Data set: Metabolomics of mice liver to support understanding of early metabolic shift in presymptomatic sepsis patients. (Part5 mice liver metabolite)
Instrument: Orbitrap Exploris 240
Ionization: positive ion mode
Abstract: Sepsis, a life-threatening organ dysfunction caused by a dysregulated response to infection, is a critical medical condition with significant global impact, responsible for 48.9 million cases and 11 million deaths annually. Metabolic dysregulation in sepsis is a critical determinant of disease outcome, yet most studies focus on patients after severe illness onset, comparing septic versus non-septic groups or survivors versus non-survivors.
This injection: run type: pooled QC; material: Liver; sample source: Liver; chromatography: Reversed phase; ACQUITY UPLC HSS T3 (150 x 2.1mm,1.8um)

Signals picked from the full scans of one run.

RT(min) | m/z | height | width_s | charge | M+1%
11.13 | 358.368 | 1.5e5 | 5 | - | -
11.15 | 512.416 | 1.1e6 | 5 | 1 | 28
11.15 | 312.362 | 1.8e5 | 11 | - | -
11.17 | 820.500 | 4.7e5 | 6 | 1 | 53
11.18 | 468.389 | 1.3e6 | 5 | 1 | 28
11.18 | 292.285 | 3.4e5 | 5 | - | -
11.19 | 637.306 | 2.8e5 | 5 | 1 | 38
11.19 | 297.240 | 2.3e5 | 5 | - | -
11.20 | 659.288 | 3.0e5 | 6 | - | -
11.20 | 512.316 | 1.3e5 | 4 | - | -
11.20 | 407.337 | 1.3e5 | 4 | - | -
11.20 | 675.261 | 1.2e5 | 5 | - | -
11.21 | 380.337 | 9.3e5 | 5 | 1 | 25
11.21 | 363.311 | 6.4e5 | 5 | 1 | 22
11.22 | 776.473 | 4.4e5 | 6 | 1 | 55
11.24 | 319.284 | 9.9e5 | 5 | 1 | 18
11.24 | 336.311 | 6.8e5 | 5 | 1 | 21
11.24 | 540.411 | 2.6e5 | 6 | - | -
11.26 | 678.338 | 4.4e5 | 109 | - | -
11.26 | 732.447 | 3.8e5 | 6 | 1 | 44
11.28 | 269.247 | 3.4e5 | 7 | - | -
11.29 | 698.264 | 8.7e5 | 117 | - | -
11.29 | 688.421 | 2.8e5 | 6 | 1 | 53
11.29 | 556.342 | 1.4e5 | 4 | - | -
11.31 | 661.311 | 2.8e5 | 107 | - | -
11.32 | 644.395 | 2.5e5 | 6 | 1 | 59
11.32 | 280.263 | 1.9e5 | 5 | - | -
11.33 | 426.324 | 1.4e5 | 8 | - | -
11.35 | 349.237 | 1.8e5 | 5 | - | -
11.35 | 600.368 | 1.7e5 | 7 | - | -
11.38 | 699.267 | 2.8e5 | 111 | - | -
11.38 | 790.589 | 1.6e5 | 8 | 1 | 49
11.39 | 289.274 | 2.0e5 | 21 | - | -
11.40 | 746.562 | 3.1e5 | 7 | 1 | 39
11.44 | 702.536 | 4.8e5 | 8 | 1 | 36
11.48 | 658.510 | 6.2e5 | 8 | 1 | 39
11.49 | 660.308 | 8.9e5 | 107 | - | -
11.49 | 548.452 | 2.2e5 | 30 | 1 | 39
11.50 | 553.407 | 4.6e5 | 26 | 1 | 32
11.51 | 614.484 | 7.8e5 | 9 | 1 | 40
11.51 | 734.570 | 1.6e5 | 110 | - | -
11.55 | 570.458 | 8.6e5 | 9 | 1 | 34
11.59 | 526.431 | 8.7e5 | 9 | 1 | 37
11.60 | 522.355 | 1.7e5 | 6 | - | -
11.61 | 482.405 | 8.6e5 | 9 | - | -
11.63 | 371.363 | 2.9e5 | 5 | - | -
11.63 | 439.382 | 1.9e5 | 9 | - | -
11.64 | 483.408 | 2.4e5 | 9 | - | -
11.65 | 255.232 | 4.3e5 | 6 | 1 | 17
11.65 | 272.258 | 2.1e5 | 6 | - | -
11.65 | 277.214 | 1.3e5 | 5 | - | -
11.66 | 438.379 | 5.6e5 | 9 | - | -
11.66 | 237.221 | 1.2e5 | 9 | - | -
11.67 | 427.378 | 2.3e5 | 36 | - | -
11.68 | 315.253 | 5.3e5 | 6 | 1 | 20
11.68 | 394.353 | 2.8e5 | 9 | - | -
11.68 | 340.358 | 1.9e5 | 24 | - | -
11.68 | 377.326 | 1.6e5 | 9 | - | -
11.68 | 700.264 | 1.4e5 | 80 | - | -
11.70 | 686.439 | 1.6e5 | 200 | - | -
11.73 | 371.316 | 1.2e6 | 12 | 1 | 23
11.73 | 702.536 | 3.7e5 | 8 | 1 | 42
11.73 | 393.298 | 2.5e5 | 13 | - | -
11.75 | 270.315 | 1.4e5 | 5 | - | -
11.76 | 554.176 | 5.2e5 | 5 | 1 | 47
11.76 | 371.101 | 2.9e5 | 5 | - | -
11.78 | 658.510 | 5.2e5 | 8 | - | -
11.83 | 614.484 | 6.9e5 | 8 | 1 | 42
11.83 | 369.384 | 2.1e5 | 7 | - | -
11.84 | 430.389 | 7.7e5 | 5 | 1 | 27
11.85 | 760.464 | 1.5e5 | 16 | - | -
11.86 | 570.458 | 7.9e5 | 7 | - | -
11.89 | 686.505 | 1.7e5 | 10 | - | -
11.90 | 526.431 | 8.2e5 | 8 | 1 | 31
11.93 | 482.405 | 7.7e5 | 7 | 1 | 30
11.93 | 377.229 | 2.4e5 | 5 | - | -
11.94 | 270.279 | 1.6e5 | 7 | - | -
11.97 | 438.379 | 5.9e5 | 8 | - | -
11.97 | 642.478 | 2.3e5 | 9 | 1 | 39
11.99 | 300.290 | 4.1e5 | 7 | 1 | 21
12.01 | 388.394 | 2.6e5 | 7 | - | -
12.01 | 533.280 | 1.8e5 | 7 | - | -
12.03 | 598.453 | 3.2e5 | 9 | 1 | 34
12.09 | 554.429 | 2.9e5 | 9 | - | -
12.14 | 388.342 | 1.5e5 | 6 | - | -
12.14 | 716.436 | 1.5e5 | 4 | - | -
12.15 | 702.536 | 1.2e5 | 8 | 1 | 54
12.16 | 510.400 | 3.0e5 | 9 | 1 | 36
12.19 | 278.245 | 7.5e5 | 6 | 1 | 21
12.20 | 658.510 | 1.7e5 | 7 | 1 | 46
12.22 | 614.484 | 2.5e5 | 7 | 1 | 43
12.22 | 466.374 | 2.1e5 | 9 | - | -
12.23 | 344.316 | 1.4e5 | 6 | - | -
12.26 | 297.279 | 2.0e5 | 8 | - | -
12.26 | 686.504 | 1.5e5 | 7 | - | -
12.28 | 570.458 | 2.7e5 | 7 | 1 | 31
12.30 | 479.371 | 3.6e5 | 34 | - | -
12.32 | 526.431 | 3.2e5 | 7 | 1 | 34
12.35 | 482.405 | 2.9e5 | 7 | 1 | 32
12.38 | 598.452 | 2.2e5 | 9 | 1 | 35
12.40 | 691.350 | 1.2e5 | 22 | - | -
12.41 | 385.379 | 1.9e5 | 7 | - | -
12.42 | 353.266 | 1.2e6 | 7 | 1 | 19
12.42 | 87.083 | 4.5e5 | 3 | - | -
12.42 | 313.274 | 4.4e5 | 9 | 1 | 26
12.42 | 438.379 | 2.5e5 | 9 | - | -
12.42 | 439.379 | 2.3e5 | 24 | 1 | 30
12.43 | 331.284 | 5.0e5 | 8 | 1 | 17
12.43 | 289.274 | 3.2e5 | 7 | - | -
12.43 | 466.374 | 1.3e5 | 6 | - | -
12.44 | 394.353 | 2.3e5 | 7 | - | -
12.44 | 377.326 | 1.3e5 | 7 | - | -
12.45 | 333.300 | 2.6e5 | 12 | - | -
12.45 | 427.303 | 2.0e5 | 7 | - | -
12.45 | 350.327 | 1.8e5 | 9 | - | -
12.46 | 554.428 | 2.4e5 | 7 | 1 | 41
12.49 | 348.275 | 2.5e5 | 7 | - | -
12.52 | 510.400 | 2.0e5 | 9 | 1 | 34
12.61 | 87.077 | 2.8e5 | 44 | - | -
12.62 | 716.553 | 1.4e5 | 7 | - | -
12.67 | 672.525 | 2.2e5 | 12 | 1 | 45
12.73 | 628.499 | 2.9e5 | 12 | 1 | 48
12.75 | 585.476 | 1.3e5 | 11 | - | -
12.79 | 584.473 | 3.7e5 | 12 | - | -
12.80 | 285.221 | 1.2e5 | 7 | - | -
12.81 | 540.447 | 4.4e5 | 12 | 1 | 32
12.89 | 496.421 | 4.4e5 | 13 | 1 | 29
12.92 | 282.279 | 1.1e6 | 7 | 1 | 20
12.92 | 452.395 | 3.5e5 | 13 | 1 | 36
12.92 | 304.261 | 2.8e5 | 6 | - | -
12.96 | 408.368 | 1.9e5 | 13 | - | -
12.98 | 806.569 | 1.8e5 | 66 | - | -
13.01 | 379.263 | 2.0e5 | 7 | - | -
13.02 | 683.543 | 9.2e5 | 5 | 1 | 36
13.02 | 362.327 | 6.0e5 | 6 | 1 | 23
13.02 | 239.237 | 4.9e5 | 7 | 1 | 19
13.02 | 374.307 | 3.9e5 | 7 | - | -
13.02 | 388.323 | 1.9e5 | 7 | - | -
13.02 | 357.280 | 1.5e5 | 7 | - | -
13.02 | 393.278 | 1.5e5 | 7 | - | -
13.02 | 257.247 | 1.3e5 | 11 | - | -
13.03 | 115.038 | 1.5e5 | 3 | - | -
13.07 | 270.279 | 1.4e5 | 9 | - | -
13.08 | 584.473 | 2.1e5 | 7 | - | -
13.11 | 540.447 | 2.7e5 | 7 | 1 | 31
13.13 | 672.525 | 1.4e5 | 9 | - | -
13.17 | 87.083 | 4.6e5 | 3 | - | -
13.19 | 496.421 | 2.8e5 | 7 | 1 | 32
13.22 | 452.395 | 1.9e5 | 8 | - | -
13.23 | 628.499 | 2.0e5 | 10 | 1 | 42
13.28 | 584.473 | 2.7e5 | 9 | 1 | 36
13.34 | 540.447 | 2.8e5 | 11 | - | -
13.37 | 346.274 | 4.7e5 | 7 | 1 | 25
13.38 | 496.421 | 3.0e5 | 11 | - | -
13.44 | 452.395 | 2.4e5 | 11 | 1 | 30
13.47 | 408.368 | 1.2e5 | 12 | - | -
13.53 | 427.391 | 2.1e5 | 6 | - | -
13.53 | 303.289 | 1.5e5 | 10 | - | -
13.63 | 524.416 | 1.2e5 | 15 | - | -
13.71 | 366.373 | 2.3e5 | 29 | - | -
13.71 | 672.525 | 1.4e5 | 7 | - | -
13.78 | 628.499 | 1.8e5 | 7 | 1 | 49
13.78 | 379.282 | 1.3e5 | 9 | - | -
13.81 | 281.246 | 1.2e5 | 13 | - | -
13.83 | 340.394 | 1.2e5 | 25 | - | -
13.84 | 584.473 | 2.3e5 | 7 | 1 | 29
13.91 | 540.447 | 2.9e5 | 7 | - | -
13.98 | 496.421 | 3.0e5 | 7 | 1 | 29
14.03 | 452.395 | 2.9e5 | 7 | 1 | 26
14.07 | 303.289 | 2.4e5 | 8 | - | -
14.09 | 408.368 | 1.7e5 | 9 | - | -
14.12 | 649.303 | 3.1e5 | 51 | 1 | 32
14.12 | 347.316 | 1.3e5 | 7 | - | -
14.14 | 364.342 | 1.4e5 | 8 | - | -
14.15 | 654.259 | 5.3e5 | 51 | 1 | 36
14.15 | 297.279 | 1.8e5 | 11 | - | -
14.21 | 632.277 | 2.6e5 | 47 | - | -
14.23 | 670.232 | 2.3e5 | 47 | - | -
14.44 | 87.082 | 6.1e5 | 3 | - | -
14.48 | 356.279 | 1.6e5 | 7 | - | -
14.60 | 334.308 | 1.2e5 | 14 | - | -
14.83 | 412.378 | 2.8e5 | 8 | 1 | 24
14.93 | 628.195 | 2.6e5 | 9 | - | -
